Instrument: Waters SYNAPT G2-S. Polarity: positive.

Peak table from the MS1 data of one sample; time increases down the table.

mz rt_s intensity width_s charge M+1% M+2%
312.546 181 5.7e2 12 - - -
713.064 182 1.7e3 15 - - -
472.552 182 1.4e3 19 - - -
418.551 182 6.9e2 18 - - -
611.053 182 5.6e2 12 - - -
819.734 182 5.3e2 13 - - -
760.220 183 1.8e3 11 - - -
393.049 183 1.8e3 21 - - -
391.052 183 1.7e3 22 - - -
395.046 183 9.3e2 22 - - -
470.556 183 8.2e2 16 - - -
660.061 183 6.7e2 21 - - -
817.073 183 6.0e2 17 - - -
607.057 184 2.2e3 18 1 59 -
179.040 184 7.8e2 23 - - -
716.059 184 7.7e2 19 - - -
555.052 184 7.1e2 19 - - -
501.051 185 2.6e3 22 1 25 54
605.060 185 1.8e3 21 - - -
606.058 185 1.6e3 20 - - -
497.057 186 2.7e3 21 - - -
712.064 186 1.8e3 14 - - -
552.057 186 1.6e3 20 - - -
342.043 186 1.3e3 21 - - -
819.069 186 1.1e3 16 1 23 97
500.053 186 7.8e2 20 - - -
287.044 186 7.1e2 19 - - -
419.550 186 5.2e2 20 - - -
336.052 187 1.9e3 20 - - -
442.058 187 1.4e3 22 - - -
471.554 187 1.3e3 17 - - -
551.059 187 9.5e2 7 - - -
389.055 187 6.0e2 22 - - -
553.056 188 1.4e3 20 - - -
715.059 188 1.4e3 20 - - -
450.045 188 1.2e3 21 - - -
339.048 188 8.8e2 17 - - -
658.063 188 5.0e2 18 - - -
245.113 192 2.4e3 12 1 28 -
182.047 192 1.6e3 6 - - -
178.052 192 1.4e3 4 - - -
160.042 192 6.9e2 9 - - -
164.037 192 6.8e2 8 - - -
218.101 192 6.3e2 8 - - -
164.070 192 5.6e2 21 - - -
114.055 192 5.3e2 9 - - -
172.097 193 1.6e3 11 - - -
181.085 193 1.6e3 30 1 20 -
179.069 193 1.5e3 7 - - -
137.059 193 1.1e3 8 - - -
226.143 193 1.1e3 7 - - -
153.054 193 5.6e2 25 - - -
239.138 194 1.2e3 9 - - -
135.080 194 7.8e2 13 - - -
150.091 194 6.9e2 24 - - -
327.098 194 5.3e2 18 - - -
316.211 196 2.9e3 8 1 21 -
255.133 196 1.3e3 8 - - -
489.100 196 6.7e2 6 - - -
326.377 196 5.5e2 22 - - -
174.148 197 1.3e3 18 - - -
261.093 197 1.1e3 8 - - -
313.069 197 1.0e3 7 - - -
272.092 197 1.0e3 8 - - -
305.303 197 8.9e2 32 - - -
382.243 197 8.8e2 12 - - -
145.028 197 6.5e2 8 - - -
471.067 197 5.8e2 23 - - -
221.128 197 5.0e2 31 - - -
496.241 198 1.5e3 11 1 28 -
177.055 198 1.2e3 7 - - -
124.039 198 9.9e2 12 - - -
126.091 198 8.7e2 17 - - -
311.167 198 8.3e2 13 - - -
160.076 198 6.3e2 12 - - -
167.117 198 5.4e2 22 - - -
334.337 199 1.7e3 44 - - -
268.299 199 1.3e3 31 - - -
423.161 199 9.8e2 19 - - -
182.081 199 7.3e2 34 - - -
256.154 199 7.0e2 14 - - -
287.195 199 6.7e2 12 - - -
329.152 199 6.7e2 15 - - -
173.081 199 6.6e2 14 - - -
211.144 199 6.4e2 16 - - -
194.117 199 6.4e2 10 - - -
337.116 199 6.4e2 6 - - -
191.081 199 6.2e2 11 - - -
187.108 199 6.0e2 10 - - -
330.184 199 5.6e2 18 - - -
253.155 199 5.5e2 16 - - -
268.153 199 5.2e2 18 - - -
217.067 199 5.1e2 10 - - -
514.533 200 2.8e3 44 - - -
207.112 200 2.4e3 7 1 17 -
283.111 200 1.7e3 23 - - -
175.148 200 1.4e3 10 - - -
284.330 200 1.4e3 34 1 23 -
265.153 200 1.0e3 20 - - -
162.091 200 9.8e2 13 - - -
350.122 200 9.1e2 7 - - -
257.095 200 8.5e2 10 - - -
302.195 200 8.3e2 17 - - -
270.092 200 7.1e2 5 - - -
321.140 200 6.9e2 11 - - -
199.108 200 6.5e2 15 - - -
425.155 200 5.9e2 9 - - -
238.143 200 5.8e2 14 - - -
282.131 200 5.5e2 10 - - -
439.191 200 5.2e2 13 - - -
274.107 201 2.2e3 5 - - -
290.149 201 1.3e3 16 1 27 -
174.091 201 1.3e3 11 - - -
206.044 201 1.1e3 14 - - -
196.096 201 1.0e3 31 - - -
310.175 201 9.6e2 11 - - -
182.190 201 9.5e2 24 - - -
411.197 201 9.1e2 17 - - -
158.096 201 8.6e2 13 - - -
208.098 201 8.1e2 20 - - -
193.133 201 7.9e2 16 - - -
416.263 201 7.9e2 22 - - -
133.101 201 7.8e2 17 - - -
292.164 201 6.7e2 11 - - -
427.170 201 6.6e2 20 - - -
174.102 201 6.4e2 8 - - -
220.096 201 6.2e2 11 - - -
301.091 201 5.8e2 7 - - -
176.106 201 5.8e2 9 - - -
235.107 201 5.4e2 20 - - -
252.160 201 5.2e2 8 - - -
191.117 202 2.4e3 9 - - -
134.096 202 2.1e3 14 - - -
486.501 202 1.8e3 42 - - -
362.368 202 1.4e3 41 - - -
285.121 202 1.3e3 24 - - -
261.123 202 1.2e3 9 - - -
209.128 202 1.1e3 18 - - -
146.096 202 1.1e3 12 - - -
246.169 202 1.0e3 14 1 29 -
301.115 202 1.0e3 7 - - -
166.072 202 9.3e2 19 - - -
176.164 202 9.0e2 12 - - -
130.050 202 8.6e2 24 - - -
210.111 202 7.9e2 22 - - -
122.060 202 7.4e2 12 - - -
297.166 202 7.4e2 12 - - -
212.091 202 6.8e2 20 - - -
275.091 202 6.7e2 23 - - -
161.107 202 6.1e2 9 - - -
313.062 202 5.8e2 7 - - -
173.106 202 5.8e2 12 - - -
311.145 202 5.8e2 14 - - -
165.127 202 5.7e2 23 - - -
321.216 202 5.7e2 13 - - -
168.065 202 5.7e2 13 - - -
266.163 202 5.6e2 13 - - -
231.135 202 5.3e2 13 - - -
192.101 203 2.8e3 14 - - -
310.164 203 2.0e3 16 - - -
154.086 203 1.7e3 22 - - -
181.097 203 1.5e3 9 - - -
233.128 203 1.2e3 6 - - -
163.123 203 1.0e3 7 - - -
240.122 203 9.2e2 21 - - -
306.130 203 9.2e2 11 - - -
322.103 203 8.7e2 13 - - -
315.135 203 8.6e2 9 - - -
269.094 203 8.1e2 18 - - -
409.181 203 6.2e2 9 - - -
341.179 203 6.1e2 12 - - -
219.137 203 6.1e2 17 - - -
148.075 203 5.5e2 14 - - -
173.132 203 5.2e2 27 - - -
330.226 203 5.2e2 9 - - -
184.042 203 5.1e2 16 - - -
249.125 203 5.1e2 9 - - -
135.030 203 5.0e2 17 - - -
194.103 204 1.8e3 18 - - -
177.163 204 1.5e3 19 - - -
379.135 204 1.3e3 12 - - -
493.278 204 1.2e3 11 - - -
459.473 204 1.1e3 21 - - -
324.154 204 1.1e3 6 - - -
267.119 204 9.3e2 12 - - -
200.128 204 8.2e2 11 - - -
202.107 204 8.1e2 10 - - -
267.134 204 7.7e2 14 - - -
225.159 204 7.7e2 15 - - -
205.097 204 7.5e2 26 - - -
153.040 204 7.2e2 16 - - -
223.143 204 7.1e2 14 - - -
194.081 204 6.8e2 16 - - -
152.070 204 5.7e2 16 - - -
326.144 204 5.7e2 22 - - -
245.093 204 5.4e2 16 - - -
128.049 204 5.3e2 12 - - -
266.138 205 2.6e3 20 - - -
433.111 205 2.1e3 25 - - -
247.074 205 1.5e3 15 - - -
